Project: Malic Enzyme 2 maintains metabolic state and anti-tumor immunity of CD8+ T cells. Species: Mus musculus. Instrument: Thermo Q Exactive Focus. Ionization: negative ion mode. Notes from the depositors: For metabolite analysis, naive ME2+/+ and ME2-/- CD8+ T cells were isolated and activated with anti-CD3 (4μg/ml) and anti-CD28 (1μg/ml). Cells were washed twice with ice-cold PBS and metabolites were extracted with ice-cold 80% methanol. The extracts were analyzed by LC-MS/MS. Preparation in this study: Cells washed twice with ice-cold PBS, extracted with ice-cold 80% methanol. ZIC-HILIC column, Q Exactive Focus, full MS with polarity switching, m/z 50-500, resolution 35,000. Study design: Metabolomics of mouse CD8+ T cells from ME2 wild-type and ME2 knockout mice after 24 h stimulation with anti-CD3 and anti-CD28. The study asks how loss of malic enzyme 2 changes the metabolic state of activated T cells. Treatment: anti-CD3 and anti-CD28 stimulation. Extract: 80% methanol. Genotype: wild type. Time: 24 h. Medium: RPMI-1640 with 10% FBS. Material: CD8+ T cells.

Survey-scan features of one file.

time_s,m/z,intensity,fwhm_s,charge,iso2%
1528,178.984,1.4e6,6,-,-
1528,94.982,3.5e5,7,-,-
1528,336.910,1.4e5,37,-,-
1529,198.999,1.4e5,9,-,-
1529,293.213,1.4e5,11,-,-
1530,297.244,4.5e5,26,1,-
1530,593.131,1.8e5,6,-,-
1531,252.979,1.4e5,20,-,-
1532,176.984,1.4e6,36,-,-
1532,321.220,7.7e5,20,1,-
1532,398.124,1.9e5,23,-,-
1532,235.122,1.8e5,19,-,-
1532,121.021,1.7e5,6,-,-
1532,239.202,1.3e5,25,-,-
1533,265.148,1.6e6,19,1,7
1533,179.038,1.5e6,20,-,-
1533,425.124,2.6e5,28,-,-
1533,309.175,7.6e5,15,1,-
1533,309.102,1.3e5,27,-,-
1533,469.091,1.3e5,13,-,-
1534,73.030,7.9e5,90,-,-
1534,228.205,5.1e5,17,-,-
1534,271.228,2.5e5,27,-,-
1534,221.155,1.5e5,14,-,-
1534,188.966,1.4e5,25,-,-
1534,300.980,1.3e5,27,-,-
1535,119.020,1.3e5,4,-,-
1536,96.978,9.9e5,29,-,-
1536,281.057,3.8e5,34,-,-
1536,180.038,1.4e5,46,-,-
1536,195.940,1.3e5,5,-,-
1537,83.025,1.6e6,6,-,-
1537,116.935,1.0e6,35,-,-
1537,297.153,6.7e5,14,-,-
1537,109.041,5.6e5,6,-,-
1537,91.030,4.8e5,7,-,-
1537,311.296,3.0e5,21,-,-
1537,354.205,1.5e5,9,-,-
1538,179.038,1.7e6,7,-,-
1538,78.959,3.7e5,15,-,-
